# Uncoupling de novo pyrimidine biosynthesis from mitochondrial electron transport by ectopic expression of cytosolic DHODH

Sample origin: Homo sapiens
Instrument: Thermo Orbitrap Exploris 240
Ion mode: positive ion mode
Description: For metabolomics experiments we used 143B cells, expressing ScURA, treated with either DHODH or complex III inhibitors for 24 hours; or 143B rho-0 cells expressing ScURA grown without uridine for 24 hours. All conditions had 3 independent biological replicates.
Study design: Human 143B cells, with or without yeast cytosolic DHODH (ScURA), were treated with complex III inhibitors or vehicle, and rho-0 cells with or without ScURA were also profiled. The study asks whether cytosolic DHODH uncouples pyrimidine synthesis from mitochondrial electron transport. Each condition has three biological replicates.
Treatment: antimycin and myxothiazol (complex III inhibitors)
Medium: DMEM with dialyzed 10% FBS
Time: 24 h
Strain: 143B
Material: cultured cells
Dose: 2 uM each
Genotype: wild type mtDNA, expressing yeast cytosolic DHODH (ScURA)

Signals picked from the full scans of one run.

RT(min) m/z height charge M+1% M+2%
8.82 188.958 1.3e5 - - -
8.82 720.080 1.3e5 - - -
8.82 338.076 8.8e4 - - -
8.82 719.937 8.7e4 - - -
8.82 295.903 6.7e4 - - -
8.82 333.931 6.3e4 - - -
8.82 549.288 6.1e4 3 104 -
8.84 335.074 8.7e5 1 11 -
8.84 830.508 3.5e5 - - -
8.84 712.223 2.1e5 - - -
8.84 193.998 2.0e5 - - -
8.84 766.546 2.0e5 - - -
8.84 712.294 1.4e5 - - -
8.84 720.366 9.9e4 - - -
8.84 636.760 8.4e4 - - -
8.84 275.935 8.2e4 - - -
8.84 332.885 7.7e4 - - -
8.84 774.391 6.7e4 - - -
8.85 766.700 3.5e5 - - -
8.85 766.932 2.7e5 - - -
8.85 830.592 2.5e5 - - -
8.85 507.918 1.7e5 - - -
8.85 712.366 1.2e5 - - -
8.85 190.957 1.1e5 - - -
8.85 774.314 1.1e5 - - -
8.85 357.934 1.0e5 - - -
8.85 630.321 7.6e4 - - -
8.85 413.897 7.5e4 - - -
8.85 140.011 7.3e4 - - -
8.85 335.932 7.3e4 - - -
8.87 196.961 8.8e5 - - -
8.87 116.011 3.8e5 - - -
8.87 392.915 3.2e5 - - -
8.87 294.938 2.5e5 - - -
8.87 409.942 1.9e5 - - -
8.87 311.965 1.7e5 - - -
8.87 490.892 1.6e5 - - -
8.87 588.869 1.1e5 - - -
8.87 213.988 1.0e5 - - -
8.87 720.223 9.3e4 - - -
8.87 774.237 8.9e4 - - -
8.87 703.872 7.2e4 - - -
8.88 414.884 2.7e5 1 13 -
8.88 766.623 2.6e5 - - -
8.88 712.008 2.5e5 - - -
8.88 712.080 2.2e5 - - -
8.88 712.151 2.2e5 - - -
8.88 830.759 2.1e5 - - -
8.88 830.842 1.8e5 - - -
8.88 774.160 1.5e5 - - -
8.88 830.926 1.3e5 - - -
8.88 767.086 1.2e5 - - -
8.88 605.895 9.7e4 - - -
8.88 350.858 7.9e4 - - -
8.88 373.912 7.3e4 - - -
8.88 203.007 6.0e4 - - -
8.90 293.907 1.7e5 - - -
8.92 766.777 3.3e5 - - -
8.92 766.855 3.0e5 - - -
8.92 316.904 1.8e5 - - -
8.92 160.043 1.1e5 - - -
8.92 767.163 9.0e4 - - -
8.92 377.975 7.7e4 - - -
8.92 400.901 7.3e4 - - -
8.93 205.082 4.5e5 - - -
8.93 378.967 4.1e5 1 9 18
8.93 139.988 1.6e5 - - -
8.93 838.589 8.1e4 - - -
8.95 830.424 2.0e5 - - -
8.95 830.341 1.7e5 3 135 -
8.95 236.957 9.1e4 - - -
8.95 141.983 6.7e4 - - -
8.96 376.971 9.7e5 - - -
8.96 278.994 8.2e5 1 8 42
8.96 474.948 7.2e5 1 9 44
8.96 276.155 1.3e5 - - -
8.96 448.835 1.2e5 - - -
8.96 322.017 1.1e5 - - -
8.96 696.843 6.5e4 - - -
8.96 278.064 6.4e4 - - -
8.98 109.028 3.1e5 - - -
8.98 766.469 2.2e5 - - -
8.98 207.005 1.3e5 - - -
8.98 694.848 1.2e5 - - -
8.98 391.884 9.8e4 - - -
8.98 382.959 6.1e4 - - -
8.99 320.021 2.6e5 - - -
8.99 500.023 9.5e4 - - -
8.99 447.068 8.7e4 - - -
8.99 176.038 8.3e4 - - -
8.99 439.842 6.2e4 - - -
9.01 454.817 7.7e4 - - -
9.01 496.930 6.2e4 - - -
9.02 414.897 1.1e5 - - -
9.02 218.943 1.1e5 - - -
9.02 400.949 8.3e4 - - -
9.02 715.061 7.4e4 - - -
9.02 549.399 7.2e4 - - -
9.02 531.864 7.1e4 - - -
9.02 833.281 7.0e4 - - -
